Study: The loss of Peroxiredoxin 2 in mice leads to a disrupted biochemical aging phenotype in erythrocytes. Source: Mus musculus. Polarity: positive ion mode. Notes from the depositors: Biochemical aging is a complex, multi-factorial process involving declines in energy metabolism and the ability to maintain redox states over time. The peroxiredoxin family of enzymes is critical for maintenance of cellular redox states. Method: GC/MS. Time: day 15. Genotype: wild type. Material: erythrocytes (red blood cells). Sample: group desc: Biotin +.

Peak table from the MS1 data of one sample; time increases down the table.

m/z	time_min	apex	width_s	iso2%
131.2	15.31	1.0e5	1	-
97.1	15.31	6.9e4	5	-
222.2	15.31	8.2e4	1	-
204.8	15.32	1.5e5	4	-
145.4	15.32	7.0e4	2	-
177.3	15.32	8.0e4	5	-
96.8	15.32	6.4e4	4	-
204.2	15.33	6.8e4	4	-
91.0	15.33	6.7e4	1	-
220.8	15.33	1.0e5	2	-
76.9	15.33	7.5e4	2	-
253.1	15.33	6.9e4	1	-
192.2	15.33	1.3e5	1	-
190.5	15.33	8.8e4	3	-
429.2	15.34	2.0e5	3	-
146.4	15.34	1.7e5	3	-
340.6	15.35	1.4e5	2	-
401.0	15.35	9.0e4	2	-
265.7	15.35	5.9e4	1	-
415.1	15.35	1.1e5	3	-
55.1	15.35	7.5e4	3	-
324.0	15.35	6.4e4	2	-
145.1	15.35	6.4e4	1	-
280.4	15.36	1.9e5	2	-
95.6	15.36	1.4e5	3	-
355.3	15.36	1.0e5	1	-
205.3	15.36	1.6e5	7	-
339.6	15.36	1.2e5	2	-
266.7	15.36	1.0e5	3	-
251.2	15.37	7.5e4	4	-
431.2	15.37	7.3e4	3	-
428.7	15.37	7.3e4	4	-
326.0	15.38	8.7e4	1	-
189.0	15.38	6.7e4	1	-
210.2	15.38	1.0e5	2	-
129.2	15.38	8.2e4	2	-
121.1	15.38	6.2e4	2	-
95.1	15.39	7.1e4	6	-
265.1	15.40	1.3e5	2	-
204.4	15.40	9.9e4	3	-
132.3	15.40	9.8e4	1	-
134.3	15.40	7.5e4	3	-
279.0	15.40	7.3e4	1	-
203.0	15.40	6.0e4	2	-
72.3	15.41	2.2e5	1	-
343.1	15.41	1.3e5	11	-
503.3	15.41	6.2e4	2	-
340.3	15.41	1.1e5	4	-
220.6	15.41	8.7e4	3	-
96.7	15.42	6.7e4	2	-
77.0	15.42	6.3e4	6	-
356.2	15.42	6.2e4	3	-
222.0	15.42	6.2e4	1	-
190.3	15.43	7.3e4	2	-
55.1	15.43	7.1e4	7	-
71.2	15.43	7.1e4	5	-
149.2	15.43	8.4e4	5	-
163.0	15.44	7.3e4	2	-
71.8	15.44	8.8e4	2	-
146.5	15.45	1.3e5	1	-
268.2	15.45	7.6e4	4	-
428.5	15.45	7.9e4	1	-
189.8	15.45	6.4e4	1	-
326.2	15.45	1.2e5	2	-
269.1	15.45	7.9e4	2	-
339.4	15.45	6.7e4	1	-
179.1	15.45	6.0e4	3	-
145.8	15.45	6.0e4	4	-
279.6	15.46	9.2e4	2	-
264.9	15.47	1.0e5	2	-
131.1	15.47	7.9e4	6	-
279.2	15.47	6.6e4	3	-
280.3	15.48	1.3e5	5	-
204.8	15.48	1.1e5	1	-
134.5	15.48	8.2e4	2	-
78.1	15.48	6.0e4	2	-
189.9	15.50	5.9e4	2	-
59.0	15.50	9.3e4	10	-
284.1	15.50	8.4e4	2	-
248.6	15.50	7.7e4	1	-
239.1	15.50	7.4e4	1	-
71.9	15.51	8.7e4	1	-
222.1	15.51	6.6e4	2	-
203.7	15.51	8.8e4	1	-
328.1	15.51	8.2e4	1	-
342.2	15.52	1.7e5	2	-
177.2	15.52	9.8e4	3	-
324.4	15.52	6.1e4	1	-
115.1	15.52	8.3e4	2	-
279.3	15.52	6.2e4	1	-
431.0	15.53	7.2e4	2	-
55.0	15.53	8.8e4	2	-
356.2	15.53	8.2e4	1	-
146.0	15.53	7.8e4	2	-
134.1	15.53	6.8e4	2	-
416.2	15.53	6.3e4	2	-
192.2	15.53	1.4e5	3	-
77.1	15.53	7.9e4	8	-
145.4	15.53	6.2e4	3	-
204.1	15.53	6.1e4	2	-
264.9	15.54	9.9e4	4	-
162.9	15.54	6.0e4	4	-
219.2	15.54	5.9e4	1	-
96.1	15.55	2.5e5	13	-
205.3	15.55	1.4e5	6	-
97.0	15.55	6.4e4	3	-
146.3	15.55	1.0e5	1	-
195.2	15.55	7.9e4	2	-
189.0	15.55	7.7e4	1	-
311.0	15.55	6.3e4	2	-
401.2	15.56	8.5e4	2	-
415.1	15.57	1.1e5	1	-
132.1	15.57	9.3e4	3	-
135.3	15.58	7.2e4	2	-
190.5	15.58	8.8e4	3	-
95.3	15.59	9.2e4	1	-
145.8	15.60	7.7e4	4	-
503.3	15.60	6.1e4	1	-
132.6	15.60	1.1e5	1	-
194.1	15.60	7.1e4	1	-
179.0	15.61	7.1e4	1	-
78.5	15.61	6.4e4	1	-
204.0	15.61	7.1e4	1	-
295.0	15.61	6.9e4	1	-
161.0	15.61	6.1e4	2	-
205.7	15.62	1.6e5	2	-
210.1	15.62	8.6e4	2	-
176.0	15.62	7.0e4	1	-
222.3	15.62	6.8e4	1	-
251.1	15.62	8.1e4	5	-
55.2	15.62	7.4e4	3	-
72.2	15.62	1.8e5	2	-
146.5	15.62	1.1e5	2	-
203.1	15.62	9.6e4	1	-
266.4	15.62	8.3e4	4	-
129.1	15.62	7.4e4	2	-
220.8	15.62	7.4e4	2	-
205.2	15.63	1.3e5	5	-
204.7	15.63	1.0e5	6	-
269.0	15.63	6.3e4	2	-
71.0	15.63	6.1e4	1	-
132.2	15.63	9.4e4	3	-
163.1	15.63	8.0e4	2	-
311.4	15.63	7.7e4	2	-
416.1	15.63	6.4e4	4	-
193.3	15.64	1.2e5	2	-
149.1	15.65	1.1e5	3	-
416.3	15.65	9.1e4	2	-
327.0	15.65	1.7e5	4	-
328.0	15.65	8.3e4	2	-
329.1	15.65	6.2e4	5	-
195.0	15.65	6.1e4	2	-
251.9	15.66	8.2e4	1	-
188.6	15.66	6.3e4	2	-
401.2	15.66	8.4e4	2	-
190.1	15.66	6.8e4	2	-
71.4	15.67	6.9e4	4	-
119.2	15.68	8.9e4	1	-
269.1	15.68	6.5e4	2	-
96.3	15.69	1.6e5	2	-
265.1	15.69	1.3e5	3	-
148.1	15.69	1.4e5	10	-
311.1	15.69	8.2e4	2	-
342.1	15.70	2.1e5	7	-
135.1	15.70	1.0e5	5	-
204.4	15.70	7.1e4	2	-
219.0	15.70	7.9e4	1	-
165.1	15.71	6.7e4	1	-
177.1	15.71	1.1e5	5	-
324.5	15.71	8.4e4	3	-
78.3	15.71	6.5e4	2	-
233.1	15.71	6.0e4	2	-
340.4	15.72	1.1e5	5	-
283.1	15.72	2.0e5	17	-
205.3	15.72	1.5e5	5	-
96.5	15.72	1.5e5	1	-
343.1	15.72	1.1e5	6	-
278.6	15.72	6.4e4	1	-
146.3	15.73	1.3e5	2	-
78.1	15.73	7.4e4	3	-
203.4	15.73	6.8e4	5	-
280.2	15.73	1.1e5	2	-
189.9	15.73	7.1e4	2	-
58.9	15.73	6.2e4	2	-
266.1	15.74	7.5e4	6	-
205.8	15.74	2.2e5	3	-
325.3	15.74	1.4e5	2	-
430.4	15.74	8.1e4	2	-
66.0	15.74	6.7e4	3	-
219.1	15.74	6.7e4	4	-
223.1	15.75	7.6e4	1	-
96.5	15.75	1.1e5	3	-
71.6	15.75	7.1e4	2	-
279.4	15.75	6.5e4	2	-
145.3	15.75	6.0e4	1	-
268.1	15.75	7.1e4	4	-
221.1	15.76	1.9e5	6	-
93.1	15.76	6.0e4	2	-
116.1	15.77	6.9e4	1	-
131.8	15.77	8.0e4	2	-
